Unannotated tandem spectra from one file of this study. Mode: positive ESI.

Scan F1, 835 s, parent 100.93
Big peaks:
55.94; 81.77; 82.91; 83.99; 89.36
Mid-size peaks:
54.70; 57.83; 58.91; 72.03; 84.79
Small peaks:
89.86; 99.05

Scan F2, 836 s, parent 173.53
Big peaks:
126.91; 127.94; 130.91
Mid-size peaks:
69.94; 144.95; 154.93; 155.94
Small peaks:
104.96; 115.90; 116.89; 119.05; 128.95; 129.95

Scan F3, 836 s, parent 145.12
Big peaks:
117.07
Mid-size peaks:
83.96; 105.04
Small peaks:
71.87; 90.82; 129.04; 129.95

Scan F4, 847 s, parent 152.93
Big peaks:
109.86; 110.88; 128.85; 133.91; 134.84
Mid-size peaks:
105.88; 107.77
Small peaks:
93.88; 108.94; 123.97; 124.85; 140.27; 142.87; 143.74

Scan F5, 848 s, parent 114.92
Big peaks:
78.84; 85.76; 95.86
Mid-size peaks:
96.94
Small peaks:
67.85; 68.93; 69.86; 71.93

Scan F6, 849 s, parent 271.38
Big peaks:
224.93; 253.11
Mid-size peaks:
211.04; 239.01; 252.09; 254.10; 255.09
Small peaks:
166.86; 202.97; 210.07; 212.05; 213.01; 228.14; 257.01

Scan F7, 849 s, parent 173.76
Big peaks:
126.94; 127.90; 130.91; 155.92
Mid-size peaks:
69.81; 131.93; 145.12; 154.97
Small peaks:
104.94; 112.97; 113.94; 116.97; 143.93; 146.12

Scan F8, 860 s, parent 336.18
Big peaks:
199.00
Mid-size peaks:
163.89; 204.97; 216.02; 276.04; 318.14; 319.06
Small peaks:
120.85; 160.95; 173.08; 277.08; 294.14; 317.08

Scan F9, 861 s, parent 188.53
Big peaks:
123.90; 169.87; 171.00
Mid-size peaks:
128.94; 129.98; 142.95; 145.96
Small peaks:
59.82; 85.89; 124.90; 125.96; 144.00; 157.96; 172.03

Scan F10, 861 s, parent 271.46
Big peaks:
211.01; 224.91; 253.09
Mid-size peaks:
212.01; 213.02; 239.01; 252.15; 254.00; 255.04; 257.08
Small peaks:
167.01; 201.06; 210.08; 228.03

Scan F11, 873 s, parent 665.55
Big peaks:
523.21; 605.27; 619.28; 647.29
Mid-size peaks:
480.24; 493.25; 520.09; 524.19; 538.20; 550.27; 567.31; 590.24; 606.26; 648.30

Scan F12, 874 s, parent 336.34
Big peaks:
199.01
Mid-size peaks:
163.98; 205.00; 216.03; 276.09; 318.11; 319.01
Small peaks:
161.00; 173.02; 200.01; 217.05; 277.05; 294.09; 317.06

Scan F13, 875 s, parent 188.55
Big peaks:
123.88; 171.00
Mid-size peaks:
128.98; 129.93; 142.93; 169.89
Small peaks:
59.83; 95.93; 124.90; 125.88; 145.98; 157.96; 171.97

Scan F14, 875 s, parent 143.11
Big peaks:
111.91; 125.92
Mid-size peaks:
78.89; 83.84; 95.98; 100.00
Small peaks:
71.06; 82.89; 85.99; 101.99; 112.79; 123.93

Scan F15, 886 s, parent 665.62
Big peaks:
523.16; 524.16; 590.27; 605.26; 606.28; 619.23; 647.22
Mid-size peaks:
465.25; 493.24; 538.19; 550.35; 567.31; 620.22; 648.25

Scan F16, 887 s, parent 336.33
Big peaks:
199.04
Mid-size peaks:
163.94; 216.03; 276.05; 318.15; 319.06
Small peaks:
120.87; 172.99; 200.02; 205.01; 216.98; 277.13; 294.04; 317.11

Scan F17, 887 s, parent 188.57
Big peaks:
123.85; 171.02
Mid-size peaks:
128.95; 129.93; 142.98; 169.93
Small peaks:
59.85; 85.90; 125.84; 145.87; 158.05; 171.95

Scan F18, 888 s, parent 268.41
Big peaks:
164.88; 208.83; 223.92
Mid-size peaks:
180.90; 203.01
Small peaks:
135.91; 155.98; 165.90; 204.04; 209.92; 224.90; 249.02; 250.06; 250.98

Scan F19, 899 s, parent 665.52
Big peaks:
523.19; 605.23; 619.24; 647.26
Mid-size peaks:
465.21; 493.21; 524.14; 538.22; 550.32; 567.34; 590.24; 606.30; 620.31; 648.27

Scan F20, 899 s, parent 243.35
Big peaks:
167.86; 225.02
Mid-size peaks:
226.02; 227.05
Small peaks:
128.91; 146.92; 177.88; 224.05

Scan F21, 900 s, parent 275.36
Big peaks:
155.91; 156.89; 157.89
Mid-size peaks:
117.94; 257.05
Small peaks:
190.80; 206.92; 215.07; 256.07; 258.10; 259.06

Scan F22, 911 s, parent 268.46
Big peaks:
164.84; 208.85; 223.96
Mid-size peaks:
180.85; 202.97; 249.95
Small peaks:
135.95; 155.95; 165.83; 208.22; 223.04; 225.01; 248.97; 251.09

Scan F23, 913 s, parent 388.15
Big peaks:
207.92; 270.13; 272.10; 327.91; 369.17; 370.20
Mid-size peaks:
117.98; 245.89; 251.09; 261.90; 271.10; 273.06; 302.99; 371.16

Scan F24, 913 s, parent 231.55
Big peaks:
171.98; 212.98
Mid-size peaks:
117.95; 125.93; 129.92; 169.87; 170.99; 186.03; 187.01; 214.05
Small peaks:
83.88; 126.93; 185.04; 189.04

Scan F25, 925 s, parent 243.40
Big peaks:
167.86; 225.01
Mid-size peaks:
226.04; 227.01
Small peaks:
128.97; 146.96; 177.84; 224.07

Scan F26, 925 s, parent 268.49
Big peaks:
164.85; 208.83; 223.94
Mid-size peaks:
135.96; 180.85; 202.98; 250.04
Small peaks:
165.95; 204.08; 224.95; 249.02; 251.03

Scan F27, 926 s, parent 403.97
Big peaks:
212.80; 213.98; 266.98; 286.11; 288.09; 318.99; 343.89; 385.09; 386.05; 387.15
Mid-size peaks:
234.97; 245.92; 320.01; 358.94

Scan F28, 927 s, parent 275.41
Big peaks:
155.92; 156.94; 157.90
Mid-size peaks:
117.92; 190.72
Small peaks:
122.76; 175.03; 206.80; 215.05; 256.09; 257.03; 258.12; 259.04

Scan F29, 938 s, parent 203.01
Big peaks:
73.84; 184.95
Mid-size peaks:
99.88; 117.91; 142.90; 158.06; 185.96; 191.89
Small peaks:
69.81; 89.79; 113.85; 124.93; 125.83; 174.01

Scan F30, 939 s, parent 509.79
Big peaks:
329.00; 365.08; 392.28; 475.14; 491.16
Mid-size peaks:
330.01; 364.06; 476.09; 492.18
Small peaks:
311.03; 366.05; 393.25; 445.16; 490.28

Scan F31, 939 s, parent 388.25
Big peaks:
207.91; 271.11; 370.10
Mid-size peaks:
117.92; 269.10; 270.16; 272.10; 327.84; 369.10; 371.10; 372.23
Small peaks:
245.82; 261.93; 342.98

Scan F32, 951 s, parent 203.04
Big peaks:
73.81; 142.89; 185.01
Mid-size peaks:
99.84; 117.90; 125.97; 157.92; 186.05
Small peaks:
69.89; 114.02; 124.95; 156.95; 173.93; 191.89

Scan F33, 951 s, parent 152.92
Big peaks:
109.84; 133.97; 135.02
Mid-size peaks:
107.80; 110.82; 123.98; 125.01; 144.02
Small peaks:
70.05; 107.05; 122.97; 127.00; 131.50; 146.40

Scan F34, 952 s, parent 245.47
Big peaks:
226.97
Mid-size peaks:
128.95; 146.93; 181.04; 217.06; 226.11; 227.99
Small peaks:
119.89; 155.82; 169.84; 184.98; 201.99; 209.03; 229.00

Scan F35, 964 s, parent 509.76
Big peaks:
329.06; 365.08; 392.28; 475.14; 491.16
Mid-size peaks:
330.03; 364.14; 476.15; 492.16
Small peaks:
208.97; 311.10; 366.15; 445.19; 490.23

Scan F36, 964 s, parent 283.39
Big peaks:
191.96; 192.53; 265.07; 273.10
Mid-size peaks:
149.98; 151.88; 153.97; 155.90; 193.08; 218.94; 247.16; 264.17; 266.07; 273.86

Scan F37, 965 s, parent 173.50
Big peaks:
126.92; 127.95
Mid-size peaks:
130.98; 145.01; 155.00; 155.97
Small peaks:
69.85; 83.98; 104.89; 116.02; 128.97; 146.13; 162.40; 164.92

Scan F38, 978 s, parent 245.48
Big peaks:
227.04
Mid-size peaks:
128.96; 146.96; 181.03; 217.03; 226.07; 228.06
Small peaks:
119.90; 155.91; 184.99; 199.99; 202.01; 209.02; 229.03

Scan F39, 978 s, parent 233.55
Big peaks:
215.02
Mid-size peaks:
103.90; 118.01; 172.98; 175.01; 187.05; 205.03; 214.11; 215.98
Small peaks:
172.05; 188.08; 188.97; 216.93; 224.70

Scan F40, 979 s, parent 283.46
Big peaks:
192.02; 192.72; 265.09; 273.08
Mid-size peaks:
149.98; 151.93; 154.01; 247.07; 264.21
Small peaks:
140.02; 218.93; 250.20; 266.03; 273.79

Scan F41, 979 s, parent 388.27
Big peaks:
117.94; 207.90; 270.14; 272.11; 369.03; 370.14; 371.17
Mid-size peaks:
232.14; 250.90; 271.11; 274.11; 319.04; 328.01; 342.97

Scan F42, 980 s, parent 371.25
Big peaks:
241.07; 272.29; 273.37; 304.03; 327.30; 352.29; 353.07
Mid-size peaks:
129.05; 226.23; 242.10; 255.27; 262.07; 342.17; 351.75

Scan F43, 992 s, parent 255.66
Big peaks:
195.01; 196.07; 238.02
Mid-size peaks:
122.92; 194.07; 237.01; 239.11
Small peaks:
158.01; 165.01; 197.13; 213.04; 221.01; 246.30

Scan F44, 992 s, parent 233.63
Big peaks:
186.98; 205.02; 215.04; 216.02
Mid-size peaks:
103.96; 117.90; 172.95; 187.94; 202.87; 223.54
Small peaks:
130.03; 175.00; 191.05; 206.06

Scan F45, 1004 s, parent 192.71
Big peaks:
173.88
Mid-size peaks:
174.87; 182.97
Small peaks:
62.80; 124.79; 162.03; 183.67

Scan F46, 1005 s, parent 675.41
Big peaks:
261.98; 469.01; 630.11; 656.10; 657.00; 658.06
Mid-size peaks:
452.92; 562.10; 590.16; 606.11; 607.08; 612.21; 614.13; 659.00

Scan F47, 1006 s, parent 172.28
Big peaks:
126.90; 152.90; 153.95; 154.98
Mid-size peaks:
84.86; 124.96; 129.95; 159.96
Small peaks:
125.96; 128.93; 143.00; 143.95; 150.97; 163.22

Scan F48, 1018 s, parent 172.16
Big peaks:
152.88
Mid-size peaks:
127.05; 153.95; 154.98
Small peaks:
84.85; 111.96; 124.87; 125.91; 128.94; 129.94; 142.96; 159.71

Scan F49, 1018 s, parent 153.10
Big peaks:
109.88; 110.80; 133.90; 134.92
Mid-size peaks:
105.83; 128.84
Small peaks:
80.80; 107.92; 108.99; 124.03; 124.97; 127.91; 131.47; 143.32

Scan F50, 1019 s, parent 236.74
Big peaks:
148.87; 191.89
Mid-size peaks:
117.95; 118.95; 132.92; 162.97; 165.94; 166.95; 176.89; 208.04; 218.98
Small peaks:
109.91; 192.97; 217.97

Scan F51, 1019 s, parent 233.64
Big peaks:
103.97; 187.02; 205.06; 215.03; 215.98
Mid-size peaks:
117.93; 172.98; 175.03; 223.47; 224.02
Small peaks:
96.77; 189.10; 190.96; 202.60

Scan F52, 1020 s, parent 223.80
Big peaks:
114.00; 173.22; 188.04; 194.30; 209.67; 215.05; 215.59
Mid-size peaks:
84.82; 86.10; 174.95; 214.25
Small peaks:
132.40; 204.18

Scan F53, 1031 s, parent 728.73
Big peaks:
644.02; 709.20; 710.15; 710.93; 711.76
Mid-size peaks:
319.36; 525.02; 527.58; 581.13; 609.38; 613.13; 653.98; 654.97; 683.91

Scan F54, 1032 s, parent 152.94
Big peaks:
109.90; 134.01
Mid-size peaks:
110.81; 123.97; 125.00; 134.98; 142.92
Small peaks:
105.98; 106.87; 118.08; 126.92; 128.77; 140.36; 144.43

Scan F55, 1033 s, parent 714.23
Big peaks:
319.29; 395.27; 401.32; 513.35; 595.44; 695.16; 696.10; 697.04
Mid-size peaks:
566.08; 628.93; 667.04; 669.20; 670.04; 670.59

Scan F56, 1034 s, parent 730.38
Big peaks:
319.30; 519.42; 611.35; 711.07; 712.03; 713.13
Mid-size peaks:
401.30; 411.35; 520.44; 529.42; 612.32; 646.04; 655.04; 684.00

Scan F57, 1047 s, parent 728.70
Big peaks:
609.48; 684.99; 709.23; 710.15; 711.16
Mid-size peaks:
319.30; 409.35; 525.02; 527.40; 581.28; 644.00; 653.99; 668.10; 683.94

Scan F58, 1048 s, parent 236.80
Big peaks:
148.88; 191.90
Mid-size peaks:
117.94; 118.94; 132.87; 162.99; 165.98; 166.98; 176.88; 208.04; 218.93
Small peaks:
109.87; 190.91; 217.96

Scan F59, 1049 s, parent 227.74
Big peaks:
151.92; 209.02; 210.05; 211.00
Mid-size peaks:
83.90; 169.01; 185.96; 203.88
Small peaks:
95.89; 97.96; 166.93; 175.09; 180.91; 193.10

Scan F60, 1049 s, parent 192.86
Big peaks:
173.87
Mid-size peaks:
174.90; 182.98
Small peaks:
62.74; 124.74; 161.97; 162.63; 163.94; 183.67

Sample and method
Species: Streptomyces coelicolor
Mass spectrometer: LTQ FT
Preparation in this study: nanoDESI-MS directly from colonies on agar; polar and non-polar extraction solvents; LTQ FT instrument.
Method: nanoDESI-MS polar
Time: day 3
Treatment: HYM signaling metabolite
Material: colony on agar
Dataset: Streptomyces coelicolor vs. bacterial signaling molecules
